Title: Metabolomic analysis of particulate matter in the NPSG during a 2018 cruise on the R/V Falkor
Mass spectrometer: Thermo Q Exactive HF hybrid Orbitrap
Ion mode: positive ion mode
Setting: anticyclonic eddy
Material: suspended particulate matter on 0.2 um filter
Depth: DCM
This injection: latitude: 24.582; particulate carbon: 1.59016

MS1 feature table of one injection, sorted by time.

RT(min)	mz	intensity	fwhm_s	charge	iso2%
13.11	826.886	2.1e5	23	-	-
13.11	103.051	2.0e5	35	-	-
13.11	650.501	2.0e5	16	-	-
13.11	713.888	1.9e5	21	-	-
13.11	698.911	1.9e5	26	-	-
13.11	584.913	1.7e5	24	-	-
13.11	367.971	1.7e5	33	-	-
13.11	73.532	1.5e5	49	-	-
13.11	814.902	1.4e5	24	-	-
13.11	464.877	1.4e5	29	-	-
13.11	609.863	1.1e5	33	1	88
13.11	535.507	1.1e5	17	-	-
13.11	579.871	1.1e5	19	-	-
13.11	269.138	1.1e5	72	-	-
13.11	237.149	9.6e4	137	-	-
13.11	167.071	9.0e4	42	-	-
13.11	699.808	8.5e4	25	-	-
13.11	765.994	7.1e4	13	-	-
13.11	585.863	6.9e4	16	-	-
13.11	280.958	6.7e4	31	-	-
13.11	244.191	6.6e4	110	-	-
13.11	823.490	6.4e4	13	1	-
13.11	228.131	5.9e4	39	-	-
13.11	817.850	5.4e4	19	-	-
13.11	207.102	5.1e4	15	-	-
13.12	139.112	1.9e5	417	-	-
13.12	69.045	1.8e5	248	-	-
13.12	336.002	1.6e5	33	-	-
13.12	274.274	1.1e5	29	-	-
13.12	223.133	1.0e5	102	-	-
13.12	267.159	9.9e4	260	-	-
13.12	828.882	9.2e4	22	-	-
13.12	584.814	8.7e4	13	-	-
13.12	472.878	7.6e4	45	-	-
13.12	179.981	7.3e4	39	-	-
13.12	325.201	7.3e4	145	-	-
13.12	251.164	6.5e4	15	-	-
13.12	209.154	6.3e4	224	-	-
13.14	134.025	1.6e5	29	-	-
13.14	261.005	1.4e5	58	-	-
13.14	482.966	1.4e5	32	-	-
13.14	625.840	1.0e5	29	-	-
13.14	712.953	1.0e5	21	-	-
13.14	702.857	8.8e4	31	-	-
13.14	882.485	8.2e4	12	-	-
13.14	626.889	7.4e4	22	-	-
13.14	264.031	7.3e4	58	-	-
13.14	232.999	5.3e4	10	-	-
13.14	272.149	4.4e4	8	-	-
13.15	479.008	2.3e5	21	-	-
13.15	651.499	1.4e5	15	-	-
13.15	711.991	1.3e5	20	-	-
13.15	596.996	1.2e5	18	-	-
13.15	690.971	1.1e5	13	-	-
13.15	535.895	1.0e5	22	-	-
13.15	220.024	9.8e4	43	-	-
13.15	512.843	7.4e4	24	-	-
13.15	716.836	6.7e4	15	-	-
13.15	512.879	6.3e4	18	-	-
13.15	198.010	5.9e4	5	-	-
13.15	140.107	5.1e4	13	-	-
13.17	122.547	2.4e5	58	-	-
13.17	511.896	1.9e5	36	-	-
13.17	370.939	1.7e5	28	-	-
13.17	396.914	1.7e5	54	-	-
13.17	510.847	1.7e5	38	-	-
13.17	255.123	9.6e4	411	-	-
13.17	815.855	8.6e4	30	-	-
13.17	279.961	7.5e4	19	-	-
13.17	683.830	7.0e4	32	-	-
13.17	827.945	6.8e4	12	-	-
13.17	449.900	6.4e4	17	-	-
13.17	568.837	6.0e4	26	-	-
13.17	250.128	4.8e4	5	-	-
13.18	470.882	2.4e5	43	-	-
13.18	597.959	1.4e5	28	-	-
13.18	241.004	1.4e5	47	-	-
13.18	251.985	1.3e5	25	-	-
13.18	513.893	9.9e4	34	-	-
13.18	369.943	9.9e4	21	-	-
13.18	177.127	8.8e4	87	-	-
13.18	826.984	7.2e4	14	-	-
13.18	198.040	6.7e4	65	-	-
13.18	239.018	6.3e4	46	-	-
13.18	297.170	6.3e4	17	-	-
13.18	191.107	6.0e4	28	-	-
13.18	101.108	4.7e4	12	-	-
13.20	209.117	1.2e5	379	-	-
13.20	285.170	1.0e5	87	-	-
13.20	701.955	6.4e4	11	-	-
13.20	226.107	6.0e4	12	-	-
13.20	391.284	5.8e4	7	-	-
13.21	222.008	1.9e5	54	-	-
13.21	700.862	1.3e5	36	-	-
13.21	436.879	8.0e4	54	-	-
13.21	128.071	6.8e4	188	-	-
13.21	242.139	6.2e4	196	-	-
13.21	320.989	5.2e4	10	-	-
13.21	95.546	4.4e4	11	-	-
13.23	252.965	1.9e5	33	-	-
13.23	85.077	5.6e4	12	-	-
13.23	140.082	5.5e4	8	-	-
13.24	246.028	1.2e5	61	-	-
13.24	103.956	9.3e4	612	-	-
13.24	179.143	5.4e4	10	-	-
13.24	229.107	5.0e4	6	-	-
13.24	354.925	4.5e4	9	-	-
13.24	278.969	4.1e4	4	-	-
13.26	213.099	1.0e5	74	-	-
13.26	149.060	5.7e4	6	-	-
13.26	332.207	5.3e4	9	-	-
13.32	177.055	1.3e5	536	-	-
13.32	263.036	5.7e4	12	-	-
13.32	222.149	4.4e4	13	-	-
13.35	167.070	7.0e4	6	-	-
13.35	334.972	4.8e4	7	-	-
13.35	263.994	4.7e4	24	-	-
13.36	163.075	9.0e4	410	-	-
13.36	266.223	8.4e4	312	-	-
13.36	147.984	8.3e4	298	-	-
13.36	220.971	6.3e4	63	-	-
13.36	225.148	6.0e4	136	-	-
13.36	154.123	6.0e4	190	-	-
13.36	165.064	5.8e4	17	-	-
13.38	161.970	1.9e5	61	-	-
13.38	177.948	8.0e4	62	-	-
13.38	385.935	6.4e4	46	-	-
13.38	611.860	4.2e4	6	-	-
13.38	102.022	4.0e4	7	-	-
13.39	173.081	5.6e4	278	-	-
13.39	296.935	5.3e4	8	-	-
13.39	279.961	4.9e4	12	-	-
13.41	283.283	6.9e4	75	-	-
13.41	246.134	5.5e4	18	-	-
13.41	228.159	4.1e4	10	-	-
13.42	95.050	8.4e4	16	-	-
13.44	278.012	9.3e4	47	-	-
13.44	249.185	6.2e4	31	-	-
13.44	165.128	5.7e4	9	-	-
13.44	131.118	4.9e4	11	-	-
13.46	223.097	1.1e5	608	-	-
13.46	299.258	5.1e4	10	-	-
13.46	279.019	4.4e4	16	-	-
13.47	391.284	4.4e4	9	-	-
13.47	151.148	4.1e4	8	-	-
13.49	75.056	2.0e5	262	-	-
13.50	302.196	7.9e4	193	-	-
13.50	226.108	5.4e4	21	-	-
13.50	313.144	5.1e4	5	-	-
13.52	167.071	8.0e4	41	-	-
13.52	163.112	6.5e4	368	-	-
13.52	214.144	5.9e4	75	-	-
13.52	185.154	5.2e4	8	-	-
13.53	322.946	1.4e5	42	-	-
13.53	96.081	1.1e5	566	-	-
13.53	386.931	7.5e4	68	-	-
13.53	299.149	6.1e4	189	-	-
13.53	97.040	5.9e4	395	-	-
13.53	122.072	5.5e4	11	-	-
13.53	148.060	5.2e4	5	-	-
13.53	140.082	4.9e4	11	-	-
13.53	131.082	4.8e4	48	-	-
13.53	327.180	4.2e4	7	-	-
13.55	183.138	7.1e4	201	-	-
13.55	205.001	5.8e4	8	-	-
13.55	404.987	5.2e4	17	-	-
13.56	142.123	5.5e4	402	-	-
13.58	126.092	4.9e4	18	-	-
13.59	151.075	9.2e4	344	-	-
13.59	191.107	5.5e4	51	-	-
13.59	220.118	4.0e4	9	-	-
13.61	195.138	1.7e5	413	-	-
13.61	140.107	5.4e4	78	-	-
13.61	112.084	5.4e4	180	-	-
13.61	249.185	5.3e4	13	-	-
13.61	277.199	4.7e4	10	-	-
13.61	216.123	4.4e4	7	-	-
13.61	202.108	4.4e4	5	-	-
13.61	436.254	3.9e4	6	-	-
13.62	384.934	2.2e5	48	-	-
13.62	339.345	1.8e5	187	-	-
13.62	155.070	1.6e5	474	-	-
13.62	145.986	1.6e5	547	-	-
13.62	363.960	1.3e5	64	1	-
13.62	213.149	1.2e5	169	-	-
13.62	245.138	6.4e4	44	-	-
13.62	138.055	5.8e4	150	-	-
13.62	408.223	5.6e4	16	-	-
13.62	229.107	5.5e4	162	-	-
13.62	281.920	5.5e4	19	-	-
13.62	184.105	5.4e4	21	-	-
13.62	297.170	5.1e4	44	-	-
13.62	263.035	4.9e4	8	-	-
13.64	141.091	2.2e5	513	-	-
13.64	165.091	1.7e5	475	-	-
13.64	379.938	9.1e4	28	-	-
13.64	98.061	7.8e4	326	-	-
13.64	198.149	6.4e4	116	-	-
13.64	400.912	6.2e4	45	-	-
13.64	228.159	5.8e4	44	-	-
